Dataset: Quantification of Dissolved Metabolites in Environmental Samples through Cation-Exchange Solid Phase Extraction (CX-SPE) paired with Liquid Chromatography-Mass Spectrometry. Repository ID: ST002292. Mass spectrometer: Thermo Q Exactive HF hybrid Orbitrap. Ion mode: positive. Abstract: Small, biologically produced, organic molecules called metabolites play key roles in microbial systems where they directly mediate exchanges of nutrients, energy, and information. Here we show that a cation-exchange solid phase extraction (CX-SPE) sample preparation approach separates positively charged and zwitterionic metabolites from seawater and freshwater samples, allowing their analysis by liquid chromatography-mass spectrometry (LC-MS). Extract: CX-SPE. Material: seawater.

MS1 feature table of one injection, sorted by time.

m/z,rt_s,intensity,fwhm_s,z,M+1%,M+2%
663.454,83,2.6e4,37,-,-,-
121.029,83,2.4e4,63,-,-,-
239.149,83,2.2e4,64,-,-,-
684.204,84,6.6e4,9,1,59,39
628.195,84,6.1e4,8,-,-,-
610.184,84,6.1e4,10,-,-,-
440.153,84,5.1e4,8,-,-,-
611.185,84,4.1e4,8,-,-,-
371.102,84,4.1e4,6,-,-,-
480.158,84,3.8e4,7,-,-,-
708.512,84,3.7e4,22,1,52,-
223.064,84,3.6e4,9,-,-,-
463.131,84,3.6e4,4,-,-,-
449.338,84,3.3e4,24,-,-,-
416.021,84,2.7e4,21,-,-,-
759.222,84,2.5e4,8,-,-,-
314.018,84,1.6e4,8,-,-,-
281.150,84,1.6e4,12,-,-,-
389.112,85,3.6e4,6,-,-,-
758.222,85,3.2e4,8,-,-,-
356.132,85,2.8e4,8,-,-,-
472.436,85,2.4e4,7,-,-,-
164.107,85,2.1e4,20,-,-,-
386.153,86,4.6e4,8,-,-,-
612.183,86,2.7e4,8,-,-,-
139.018,86,2.1e4,30,-,-,-
532.440,86,1.9e4,5,-,-,-
251.223,86,1.9e4,7,-,-,-
244.264,86,1.8e4,9,-,-,-
362.067,86,1.6e4,10,-,-,-
227.316,87,2.4e4,12,-,-,-
421.234,87,2.1e4,20,-,-,-
144.081,88,1.8e4,7,-,-,-
341.186,89,8.1e4,8,1,34,-
341.218,89,3.1e4,5,-,-,-
313.212,90,9.0e4,7,-,-,-
227.102,90,4.0e4,7,-,-,-
269.175,90,3.3e4,8,-,-,-
314.233,90,3.2e4,7,-,-,-
313.143,90,2.6e4,13,-,-,-
178.986,90,2.4e4,31,-,-,-
345.181,90,2.4e4,62,-,-,-
233.117,90,2.3e4,6,-,-,-
224.100,90,2.2e4,26,-,-,-
388.212,90,2.0e4,8,-,-,-
89.060,90,1.8e4,4,-,-,-
61.062,90,1.5e4,6,-,-,-
422.142,91,2.4e4,8,-,-,-
161.096,91,1.8e4,26,-,-,-
281.117,92,4.8e4,8,-,-,-
300.160,92,4.3e4,7,-,-,-
277.142,92,2.6e4,5,-,-,-
139.075,92,2.2e4,7,-,-,-
151.033,92,2.0e4,5,-,-,-
255.102,93,1.0e5,7,-,-,-
195.138,93,9.3e4,12,-,-,-
293.196,93,7.6e4,11,-,-,-
251.164,93,4.6e4,17,-,-,-
237.149,93,4.5e4,22,-,-,-
308.207,93,4.0e4,11,-,-,-
284.222,93,3.7e4,12,-,-,-
292.223,93,3.6e4,14,-,-,-
249.206,93,3.0e4,7,-,-,-
280.176,93,2.4e4,6,-,-,-
210.197,93,2.3e4,7,-,-,-
314.212,93,2.1e4,7,-,-,-
141.102,93,1.8e4,22,-,-,-
239.164,93,8.1e4,14,-,-,-
269.154,93,6.5e4,12,-,-,-
279.181,93,6.3e4,9,-,-,-
205.144,93,4.7e4,9,-,-,-
256.191,93,4.1e4,14,-,-,-
322.051,93,3.8e4,4,-,-,-
258.207,93,3.7e4,7,-,-,-
185.154,93,3.6e4,6,-,-,-
267.196,93,3.1e4,7,-,-,-
191.143,93,2.4e4,14,-,-,-
249.185,93,2.3e4,8,-,-,-
234.170,94,4.9e4,11,-,-,-
226.108,94,2.1e4,13,-,-,-
87.045,96,6.4e4,18,-,-,-
248.164,96,5.8e4,8,-,-,-
233.154,96,5.4e4,16,-,-,-
221.154,96,4.7e4,11,-,-,-
286.202,96,4.0e4,28,-,-,-
261.111,96,3.6e4,10,-,-,-
273.148,96,3.6e4,15,-,-,-
217.122,96,3.5e4,8,-,-,-
294.228,96,3.1e4,6,-,-,-
247.133,96,2.9e4,7,-,-,-
235.133,96,2.5e4,6,-,-,-
192.138,97,1.1e5,13,-,-,-
272.143,97,9.4e4,20,-,-,-
191.164,97,8.4e4,10,-,-,-
284.186,97,7.4e4,15,-,-,-
259.148,97,7.3e4,14,-,-,-
247.165,97,7.0e4,12,-,-,-
202.144,97,6.5e4,18,-,-,-
157.123,97,6.3e4,11,-,-,-
249.170,97,6.3e4,10,-,-,-
